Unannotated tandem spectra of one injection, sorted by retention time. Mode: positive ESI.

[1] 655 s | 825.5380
m/z	I(rel)
199.0541	14
226.9489	16
315.0721	13
329.0805	16
387.0898	22
399.1642	11
401.0975	10
403.3189	11
441.2936	17
442.3028	11
457.1610	12
461.3557	10
462.3554	9
499.2494	10
508.3717	9
511.2838	19
512.2892	11
583.3049	15
654.3911	10
822.5221	11
823.5780	14
825.5341	100

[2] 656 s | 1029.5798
m/z	I(rel)
226.9488	7
659.3597	15
660.3540	7
705.3504	4
799.5120	4
961.5823	100
962.5847	56
963.5932	19
964.5944	9
983.5668	5
1029.5730	5

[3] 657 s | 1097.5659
m/z	I(rel)
226.9507	7
460.2370	4
593.2197	4
660.3703	8
758.2052	4
931.9019	4
961.5837	100
962.5928	48
963.5886	15
964.6004	6
1051.5541	6
1093.7893	6

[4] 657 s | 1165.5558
m/z	I(rel)
443.1275	12
461.1187	11
606.2874	11
614.4005	9
642.2827	10
655.5203	10
657.3612	9
659.3581	28
699.3495	17
720.4984	14
822.7968	11
961.1461	10
961.5898	100
961.6863	14
962.5874	77
963.5883	20
983.5576	18
986.5676	11
1073.5238	15
1119.5389	43
1120.5439	10
1121.5641	13

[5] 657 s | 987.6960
m/z	I(rel)
154.1208	8
158.9697	8
170.1141	8
226.9544	12
419.2173	9
440.2830	8
441.2973	100
442.3009	33
457.2522	9
481.0652	8
517.2601	8
539.8264	8
558.3363	8
569.3800	65
570.3804	16
571.3865	10
614.4104	9
672.4547	8
820.7656	8
918.6767	10
937.4833	10
983.6229	8

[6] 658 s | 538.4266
m/z	I(rel)
184.0588	4
200.9409	5
306.8939	5
313.2725	4
318.7885	4
330.3411	4
337.2646	5
353.1949	5
362.9226	5
366.4269	4
404.8993	4
441.2946	10
448.3167	5
451.3229	6
453.7949	5
469.3240	4
477.2875	5
519.3940	5
536.3754	4
536.4648	4
536.6086	26
538.4222	100

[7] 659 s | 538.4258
m/z	I(rel)
122.0931	3
147.1228	4
184.9082	3
208.2054	3
324.1303	4
336.9173	5
385.1924	3
399.6736	4
404.9114	5
441.2983	8
443.1438	4
457.3504	4
470.3383	5
520.5161	8
524.8330	4
535.2759	3
535.3906	5
536.1859	3
536.3928	7
536.6079	31
536.6653	3
538.4225	100

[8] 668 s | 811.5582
m/z	I(rel)
170.9826	12
184.0323	19
226.9507	18
315.1071	16
359.2172	12
373.1102	17
387.1313	16
430.9177	13
461.3603	14
485.2792	13
497.3114	28
498.3062	24
506.9650	12
511.2898	12
535.2994	12
640.4266	12
669.4186	15
791.5245	20
792.5302	15
793.5443	21
809.5300	27
811.5546	100

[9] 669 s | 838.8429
m/z	I(rel)
158.9656	9
226.9500	100
277.1604	7
293.1728	9
341.2131	8
421.2250	12
430.9069	7
432.9128	8
498.9088	11
566.8932	29
567.8805	9
573.2111	7
634.8787	12
649.4454	8
702.8607	23
703.4042	8
703.8599	8
770.8629	8
788.8713	8
834.5797	9
835.5383	9
835.6041	8

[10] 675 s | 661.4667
m/z	I(rel)
200.8566	7
226.9547	16
244.1692	8
252.8792	15
261.2361	7
279.2553	6
283.2708	6
304.2815	7
305.8737	9
315.2206	6
362.9405	6
388.8667	8
392.3078	7
435.2988	6
466.7978	6
496.2707	7
506.3507	7
592.7928	6
604.4663	7
628.3522	6
632.4449	6
661.4645	100

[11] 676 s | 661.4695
m/z	I(rel)
100.1132	8
184.8877	8
226.9495	17
249.1549	11
252.8742	12
257.2528	9
304.2814	8
306.9118	8
346.7947	8
349.2035	11
352.8925	7
362.9271	10
375.1886	8
376.2727	7
405.2244	8
430.9093	7
458.8620	9
525.8305	7
658.4403	11
659.5526	9
659.8289	8
661.4606	100

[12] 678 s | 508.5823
m/z	I(rel)
111.1180	5
146.1180	4
198.1296	4
226.9522	13
227.9535	4
243.2958	4
282.3214	4
284.3300	5
315.8990	5
369.8984	4
395.2220	4
441.3000	9
442.2940	5
443.3118	4
464.3580	6
464.5210	9
467.3306	4
471.7988	4
505.3679	4
506.3767	4
506.5445	7
508.5802	100

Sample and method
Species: Cyanobacteria
Mass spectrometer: maXis
Preparation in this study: Cyanobacterial extracts fractionated in 96-well plates, analyzed by LC-ESI-qToF MS/MS on a maXis instrument.
Run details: method: LC-ESI-qToF MS/MS, maXis
Title: Cyanobacteria
